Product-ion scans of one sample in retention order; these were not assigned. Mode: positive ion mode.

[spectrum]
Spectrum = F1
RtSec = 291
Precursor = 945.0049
• (93.072 42.6)
• (135.069 40.3)
• (187.144 39.6)
• (244.102 45.7)
• (325.194 52.7)
• (613.082 46.5)
• (766.764 64.4)
• (834.642 41.1)
• (863.141 41.9)
• (945.012 100.0)

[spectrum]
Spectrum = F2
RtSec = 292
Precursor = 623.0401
• (159.118 19.8)
• (170.972 20.7)
• (359.179 18.9)
• (372.363 18.9)
• (439.208 23.1)
• (461.254 19.8)
• (540.012 30.3)
• (558.016 18.6)
• (569.335 18.6)
• (623.037 100.0)

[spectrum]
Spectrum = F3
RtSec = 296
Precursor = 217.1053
• (116.000 50.4)
• (124.988 55.7)
• (127.940 53.4)
• (147.971 55.7)
• (155.914 50.4)
• (179.009 82.4)
• (181.989 100.0)
• (182.937 69.5)
• (194.775 55.7)
• (202.950 55.0)

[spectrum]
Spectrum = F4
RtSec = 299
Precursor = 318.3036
• (106.089 23.4)
• (132.103 67.5)
• (150.113 100.0)
• (151.118 22.2)
• (176.936 23.8)
• (256.269 23.8)
• (260.915 22.5)
• (274.279 39.1)
• (314.931 23.1)
• (318.304 81.5)

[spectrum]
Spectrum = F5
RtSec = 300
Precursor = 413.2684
• (127.115 34.0)
• (265.129 36.5)
• (292.906 35.5)
• (301.839 36.5)
• (314.859 58.6)
• (316.851 52.7)
• (334.867 63.0)
• (338.682 35.0)
• (368.884 49.8)
• (370.886 100.0)

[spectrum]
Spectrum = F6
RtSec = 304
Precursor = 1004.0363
• (202.134 24.0)
• (217.139 24.0)
• (285.087 19.8)
• (591.239 21.1)
• (684.792 20.7)
• (691.297 24.5)
• (787.178 24.9)
• (922.589 26.6)
• (943.997 100.0)
• (945.004 32.5)

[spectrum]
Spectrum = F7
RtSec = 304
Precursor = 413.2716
• (230.240 48.2)
• (274.904 64.4)
• (292.906 50.3)
• (316.850 62.9)
• (334.864 49.7)
• (350.888 78.3)
• (354.884 48.2)
• (354.916 48.2)
• (370.882 100.0)
• (371.142 58.7)

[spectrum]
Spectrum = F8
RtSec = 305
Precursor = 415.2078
• (177.118 19.4)
• (201.055 19.4)
• (306.894 20.3)
• (312.924 22.4)
• (318.860 19.4)
• (348.866 18.5)
• (357.976 19.7)
• (373.877 19.4)
• (385.153 18.8)
• (415.206 100.0)

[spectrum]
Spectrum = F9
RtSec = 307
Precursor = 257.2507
• (97.957 28.9)
• (140.918 35.7)
• (182.940 27.3)
• (200.930 67.1)
• (216.935 38.5)
• (218.941 50.6)
• (221.928 31.7)
• (230.945 30.5)
• (234.944 36.1)
• (236.947 100.0)

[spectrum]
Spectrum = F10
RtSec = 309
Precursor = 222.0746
• (101.950 62.9)
• (119.053 35.5)
• (134.944 50.2)
• (140.962 66.0)
• (152.955 80.7)
• (158.972 78.2)
• (164.958 37.6)
• (176.982 100.0)
• (193.965 36.0)
• (199.928 37.1)

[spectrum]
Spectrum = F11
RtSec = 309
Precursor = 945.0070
• (120.079 82.1)
• (159.096 73.8)
• (160.102 75.0)
• (366.148 63.1)
• (395.722 61.9)
• (557.784 97.6)
• (610.316 70.2)
• (808.070 100.0)
• (831.179 73.8)
• (849.664 64.3)

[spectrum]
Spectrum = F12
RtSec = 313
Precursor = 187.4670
• (103.957 58.3)
• (109.078 61.1)
• (118.920 60.2)
• (118.968 69.4)
• (120.027 65.7)
• (132.077 59.3)
• (133.977 58.3)
• (134.100 88.9)
• (170.964 100.0)
• (184.959 67.6)

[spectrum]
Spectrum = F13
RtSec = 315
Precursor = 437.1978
• (209.014 31.7)
• (271.158 28.6)
• (314.216 36.2)
• (319.154 36.2)
• (342.833 28.6)
• (355.409 30.2)
• (358.372 29.6)
• (377.158 34.2)
• (412.856 30.7)
• (437.197 100.0)

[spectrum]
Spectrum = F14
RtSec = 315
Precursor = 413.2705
• (119.086 80.5)
• (256.886 34.2)
• (310.924 40.5)
• (314.859 45.8)
• (316.858 47.3)
• (334.870 73.2)
• (335.844 35.6)
• (350.885 52.2)
• (352.876 67.3)
• (370.890 100.0)

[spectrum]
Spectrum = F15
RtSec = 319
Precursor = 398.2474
• (165.014 20.3)
• (212.919 20.3)
• (245.874 26.0)
• (259.024 25.4)
• (308.878 22.2)
• (331.897 24.4)
• (338.843 20.3)
• (364.855 20.6)
• (377.910 20.0)
• (398.248 100.0)

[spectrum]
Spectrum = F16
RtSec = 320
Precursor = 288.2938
• (106.089 53.0)
• (152.956 25.9)
• (226.916 24.4)
• (244.261 26.7)
• (244.903 26.7)
• (246.105 24.8)
• (252.930 26.7)
• (270.279 65.9)
• (271.306 24.8)
• (288.294 100.0)

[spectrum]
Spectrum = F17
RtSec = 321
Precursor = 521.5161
• (283.078 47.7)
• (326.963 49.2)
• (442.489 50.8)
• (451.501 64.4)
• (452.923 51.5)
• (462.195 52.3)
• (471.055 49.2)
• (480.487 75.8)
• (498.496 100.0)
• (501.495 53.0)

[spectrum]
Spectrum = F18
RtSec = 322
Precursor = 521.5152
• (323.363 33.9)
• (349.908 37.8)
• (427.853 29.1)
• (442.488 46.1)
• (451.491 44.3)
• (460.998 30.0)
• (468.217 29.1)
• (480.990 53.5)
• (481.479 30.9)
• (498.498 100.0)

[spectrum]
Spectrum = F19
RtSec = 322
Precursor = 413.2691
• (119.087 100.0)
• (120.095 41.6)
• (135.084 42.0)
• (136.089 27.1)
• (261.879 26.8)
• (274.900 43.1)
• (292.912 31.6)
• (314.858 26.8)
• (334.867 47.6)
• (370.885 36.1)

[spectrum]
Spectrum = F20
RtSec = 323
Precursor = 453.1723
• (198.036 37.0)
• (291.141 35.8)
• (313.903 37.0)
• (324.828 37.6)
• (339.005 37.6)
• (350.895 36.4)
• (357.348 41.8)
• (370.892 100.0)
• (447.918 38.2)
• (453.169 50.9)

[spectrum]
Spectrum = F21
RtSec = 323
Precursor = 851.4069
• (110.074 6.1)
• (120.086 10.5)
• (428.674 5.6)
• (437.200 100.0)
• (438.206 23.8)
• (556.769 5.7)
• (675.693 5.2)
• (680.658 6.8)
• (684.860 5.5)
• (784.997 6.3)

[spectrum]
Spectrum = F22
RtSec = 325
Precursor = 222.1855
• (112.946 36.9)
• (116.931 52.4)
• (122.949 51.1)
• (134.945 42.7)
• (136.079 29.8)
• (140.961 68.0)
• (152.955 31.6)
• (158.972 100.0)
• (176.984 68.0)
• (200.952 32.4)

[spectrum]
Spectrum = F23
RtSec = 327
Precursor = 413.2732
• (119.085 100.0)
• (135.087 22.3)
• (287.924 22.0)
• (331.407 23.0)
• (332.869 49.5)
• (334.861 28.1)
• (336.861 22.0)
• (352.875 32.0)
• (354.848 22.3)
• (370.888 46.6)

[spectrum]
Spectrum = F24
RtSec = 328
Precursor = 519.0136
• (342.911 33.2)
• (409.179 100.0)
• (432.490 33.2)
• (442.296 30.1)
• (451.489 53.1)
• (471.157 36.7)
• (480.994 38.8)
• (498.501 52.1)
• (506.997 30.1)
• (507.503 49.0)

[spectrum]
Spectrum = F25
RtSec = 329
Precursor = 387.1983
• (134.943 4.7)
• (175.017 100.0)
• (176.019 14.2)
• (199.036 5.3)
• (231.081 15.3)
• (275.070 11.4)
• (310.881 3.5)
• (331.134 22.3)
• (332.136 6.8)
• (364.878 3.8)

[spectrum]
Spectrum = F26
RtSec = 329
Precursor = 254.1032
• (136.932 56.6)
• (147.117 40.4)
• (148.124 34.9)
• (212.919 34.6)
• (212.964 94.1)
• (218.973 41.2)
• (230.977 54.4)
• (234.940 44.5)
• (236.985 100.0)
• (248.984 41.2)

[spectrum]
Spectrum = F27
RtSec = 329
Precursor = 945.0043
• (120.078 56.8)
• (155.082 45.9)
• (160.097 50.4)
• (185.164 54.9)
• (257.163 53.1)
• (596.982 55.9)
• (784.155 58.5)
• (805.684 58.5)
• (827.156 57.6)
• (945.017 100.0)

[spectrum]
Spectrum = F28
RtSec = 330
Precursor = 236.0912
• (134.942 63.4)
• (182.934 100.0)
• (183.961 61.8)
• (191.944 50.4)
• (198.924 48.8)
• (202.959 58.5)
• (203.001 51.2)
• (205.812 51.2)
• (212.945 52.8)
• (214.931 52.1)

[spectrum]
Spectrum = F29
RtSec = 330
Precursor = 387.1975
• (147.117 19.3)
• (175.018 100.0)
• (221.925 12.8)
• (227.050 27.1)
• (275.071 30.6)
• (291.854 12.4)
• (302.908 13.8)
• (308.934 12.6)
• (331.135 19.9)
• (337.881 13.6)

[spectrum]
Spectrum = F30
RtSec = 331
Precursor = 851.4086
• (437.196 100.0)
• (437.987 14.9)
• (438.199 52.2)
• (442.154 14.7)
• (470.300 19.3)
• (590.735 16.0)
• (649.080 19.3)
• (651.339 15.8)
• (705.465 13.3)
• (808.037 44.6)

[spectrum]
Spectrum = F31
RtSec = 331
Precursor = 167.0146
• (121.028 100.0)
• (122.035 42.5)
• (124.009 28.5)
• (126.971 29.6)
• (134.035 32.4)
• (135.104 28.5)
• (149.065 25.7)
• (152.951 23.5)
• (153.949 32.4)
• (156.964 24.0)

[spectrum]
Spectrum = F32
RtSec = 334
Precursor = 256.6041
• (98.976 46.3)
• (105.066 41.7)
• (107.086 48.3)
• (135.082 100.0)
• (169.060 40.3)
• (173.011 35.3)
• (199.034 28.7)
• (222.928 31.3)
• (234.941 39.0)
• (236.948 34.7)

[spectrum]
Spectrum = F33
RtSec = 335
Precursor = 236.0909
• (99.979 55.8)
• (107.086 100.0)
• (112.991 61.1)
• (119.089 69.9)
• (124.034 54.9)
• (162.013 69.0)
• (173.016 59.3)
• (196.928 61.1)
• (200.929 74.3)
• (200.951 56.6)

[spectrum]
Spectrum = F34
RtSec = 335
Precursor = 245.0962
• (98.976 76.0)
• (107.084 94.7)
• (132.044 28.2)
• (133.105 33.2)
• (135.081 100.0)
• (142.047 29.0)
• (173.915 28.2)
• (195.917 29.8)
• (221.929 29.0)
• (222.949 41.2)

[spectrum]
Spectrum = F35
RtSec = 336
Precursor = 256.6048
• (135.085 47.5)
• (149.048 47.5)
• (156.046 49.4)
• (165.943 50.0)
• (173.015 50.0)
• (198.919 75.6)
• (200.931 59.4)
• (206.041 46.2)
• (216.930 64.4)
• (234.939 100.0)

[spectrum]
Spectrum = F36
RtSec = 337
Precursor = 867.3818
• (229.118 37.3)
• (355.248 50.0)
• (375.218 36.5)
• (438.197 40.7)
• (453.172 100.0)
• (454.188 97.5)
• (694.776 39.0)
• (711.223 39.0)
• (724.736 41.5)
• (775.663 39.8)

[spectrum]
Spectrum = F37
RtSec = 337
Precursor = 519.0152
• (406.335 38.2)
• (424.841 40.1)
• (433.485 54.2)
• (437.196 41.4)
• (442.491 40.1)
• (451.498 100.0)
• (452.525 38.2)
• (477.278 41.4)
• (480.453 41.4)
• (499.012 38.2)

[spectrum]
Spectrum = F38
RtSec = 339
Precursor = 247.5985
• (98.979 74.1)
• (105.071 70.5)
• (107.087 72.9)
• (110.975 48.8)
• (135.082 100.0)
• (155.001 56.0)
• (159.078 48.8)
• (173.016 48.8)
• (201.097 46.4)
• (209.054 76.5)

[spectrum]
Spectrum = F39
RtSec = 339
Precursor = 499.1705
• (98.982 53.0)
• (144.987 37.7)
• (167.004 36.6)
• (170.068 39.4)
• (233.052 68.8)
• (265.085 37.7)
• (365.859 36.6)
• (437.193 100.0)
• (438.198 47.0)
• (445.025 36.6)

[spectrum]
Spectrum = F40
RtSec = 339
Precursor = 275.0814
• (98.979 42.8)
• (99.989 44.6)
• (135.080 100.0)
• (169.054 49.4)
• (180.954 65.0)
• (181.915 47.6)
• (203.021 45.2)
• (210.949 90.4)
• (230.929 69.3)
• (234.956 57.8)

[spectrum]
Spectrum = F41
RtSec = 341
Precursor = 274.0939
• (96.082 88.1)
• (118.925 48.4)
• (139.137 59.5)
• (140.923 81.0)
• (158.927 84.1)
• (192.016 58.0)
• (216.943 100.0)
• (220.903 48.4)
• (239.942 62.7)
• (260.911 50.8)

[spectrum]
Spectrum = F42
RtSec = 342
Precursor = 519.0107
• (348.361 62.7)
• (430.997 52.5)
• (442.483 97.5)
• (449.305 50.0)
• (472.837 71.2)
• (485.807 50.8)
• (498.499 100.0)
• (498.990 51.7)
• (508.010 50.8)
• (517.370 54.2)

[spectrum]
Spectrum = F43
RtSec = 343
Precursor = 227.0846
• (104.059 52.1)
• (107.087 100.0)
• (118.000 60.5)
• (136.086 59.7)
• (143.996 53.8)
• (146.917 61.3)
• (155.921 55.5)
• (164.927 53.8)
• (174.990 56.3)
• (182.940 74.8)

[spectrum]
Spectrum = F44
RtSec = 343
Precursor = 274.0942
• (96.082 47.1)
• (105.030 59.4)
• (133.068 47.1)
• (178.916 47.8)
• (193.948 48.6)
• (206.884 56.5)
• (212.925 100.0)
• (230.931 48.6)
• (248.939 48.6)
• (269.934 58.7)

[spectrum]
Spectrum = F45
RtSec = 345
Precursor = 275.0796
• (107.087 49.3)
• (110.978 47.0)
• (135.082 100.0)
• (135.106 42.3)
• (152.957 62.8)
• (169.053 63.7)
• (170.964 53.0)
• (186.923 51.2)
• (212.948 43.3)
• (234.950 51.6)

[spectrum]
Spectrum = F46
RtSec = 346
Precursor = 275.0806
• (99.988 32.7)
• (107.087 30.4)
• (135.083 100.0)
• (156.043 47.4)
• (158.928 33.0)
• (169.058 39.5)
• (180.946 31.2)
• (194.914 36.4)
• (231.938 33.2)
• (234.956 35.8)

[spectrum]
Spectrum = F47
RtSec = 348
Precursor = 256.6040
• (105.070 24.6)
• (107.086 42.7)
• (110.976 43.0)
• (133.066 30.5)
• (135.082 100.0)
• (136.086 37.6)
• (158.932 27.8)
• (213.925 30.3)
• (217.943 29.2)
• (218.943 25.1)

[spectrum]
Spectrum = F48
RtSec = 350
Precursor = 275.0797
• (98.976 71.9)
• (107.087 95.0)
• (134.942 76.0)
• (135.083 74.4)
• (149.033 66.9)
• (192.942 77.7)
• (212.915 99.2)
• (214.920 65.3)
• (234.953 100.0)
• (235.974 63.6)

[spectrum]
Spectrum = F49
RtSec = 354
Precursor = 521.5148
• (185.083 56.7)
• (372.278 62.2)
• (382.862 57.7)
• (393.019 64.0)
• (396.002 80.2)
• (438.862 58.5)
• (442.495 91.0)
• (451.510 59.5)
• (474.838 57.7)
• (480.479 100.0)

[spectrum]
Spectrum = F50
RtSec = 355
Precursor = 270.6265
• (135.079 100.0)
• (136.936 52.4)
• (140.991 29.7)
• (155.006 50.6)
• (164.927 31.0)
• (192.962 49.8)
• (194.975 34.9)
• (220.037 30.6)
• (233.054 31.4)
• (251.921 34.5)

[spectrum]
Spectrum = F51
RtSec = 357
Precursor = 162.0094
• (88.956 100.0)
• (97.960 60.3)
• (107.081 43.5)
• (124.978 48.1)
• (133.087 45.0)
• (133.977 56.5)
• (134.093 44.3)
• (138.962 50.4)
• (143.949 51.9)
• (146.106 48.9)

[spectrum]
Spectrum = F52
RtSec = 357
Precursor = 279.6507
• (119.018 60.4)
• (124.979 61.4)
• (135.002 63.4)
• (161.133 64.4)
• (169.057 64.4)
• (179.047 65.3)
• (184.076 63.4)
• (220.936 63.4)
• (231.935 100.0)
• (251.066 65.3)

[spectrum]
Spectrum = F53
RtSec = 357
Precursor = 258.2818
• (133.982 60.7)
• (136.932 49.8)
• (191.939 39.7)
• (200.932 83.7)
• (218.941 46.9)
• (234.942 63.1)
• (236.951 92.8)
• (252.950 56.9)
• (256.304 98.1)
• (258.285 100.0)

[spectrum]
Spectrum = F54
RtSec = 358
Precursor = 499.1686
• (105.068 28.6)
• (175.111 29.1)
• (195.003 30.1)
• (233.057 28.2)
• (247.071 33.8)
• (265.081 42.7)
• (289.078 30.1)
• (341.254 30.1)
• (402.485 30.1)
• (457.238 100.0)

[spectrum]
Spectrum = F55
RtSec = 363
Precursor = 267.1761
• (98.985 100.0)
• (100.972 9.8)
• (100.989 16.1)
• (129.997 9.6)
• (174.990 11.1)
• (185.908 10.9)
• (191.947 11.1)
• (195.916 9.5)
• (212.931 9.6)
• (221.928 11.4)

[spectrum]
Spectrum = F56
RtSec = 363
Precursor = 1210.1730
• (135.004 5.1)
• (289.159 100.0)
• (290.160 13.9)
• (292.102 5.9)
• (295.168 4.9)
• (307.169 14.5)
• (943.525 6.5)
• (944.011 8.1)
• (965.599 5.7)
• (1098.627 5.6)

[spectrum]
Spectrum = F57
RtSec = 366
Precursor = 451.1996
• (137.056 39.6)
• (207.042 36.1)
• (343.925 40.2)
• (351.139 95.8)
• (379.021 39.1)
• (387.156 74.6)
• (388.899 52.1)
• (405.161 100.0)
• (423.175 52.1)
• (424.006 38.5)

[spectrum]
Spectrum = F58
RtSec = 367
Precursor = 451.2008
• (297.704 52.7)
• (309.875 54.1)
• (311.872 45.9)
• (313.275 100.0)
• (350.873 64.2)
• (351.134 45.3)
• (387.152 58.8)
• (388.177 48.7)
• (405.168 57.4)
• (423.178 58.1)

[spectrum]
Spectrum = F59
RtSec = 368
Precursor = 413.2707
• (134.072 53.4)
• (186.923 48.9)
• (316.858 100.0)
• (332.401 53.4)
• (332.882 52.6)
• (334.880 63.1)
• (353.875 54.2)
• (368.895 60.2)
• (370.886 63.9)
• (378.858 48.1)

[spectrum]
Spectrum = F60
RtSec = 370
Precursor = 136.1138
• (94.063 20.9)
• (101.950 26.3)
• (106.065 19.9)
• (116.932 54.4)
• (120.081 29.4)
• (121.090 23.6)
• (124.975 21.6)
• (128.984 19.6)
• (133.982 22.0)
• (136.114 100.0)

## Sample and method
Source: Homo sapiens
Acquired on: maXis
Preparation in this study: Sputum extracted sequentially with ethyl acetate then methanol, dried and redissolved in methanol. Bruker maXis qTOF, water/acetonitrile gradient with 0.1% formic acid, 840 s run, positive ion data-dependent MS/MS.
Method: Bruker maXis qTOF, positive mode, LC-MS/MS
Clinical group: cystic fibrosis
Extract: ethyl acetate then methanol
Material: sputum
Title: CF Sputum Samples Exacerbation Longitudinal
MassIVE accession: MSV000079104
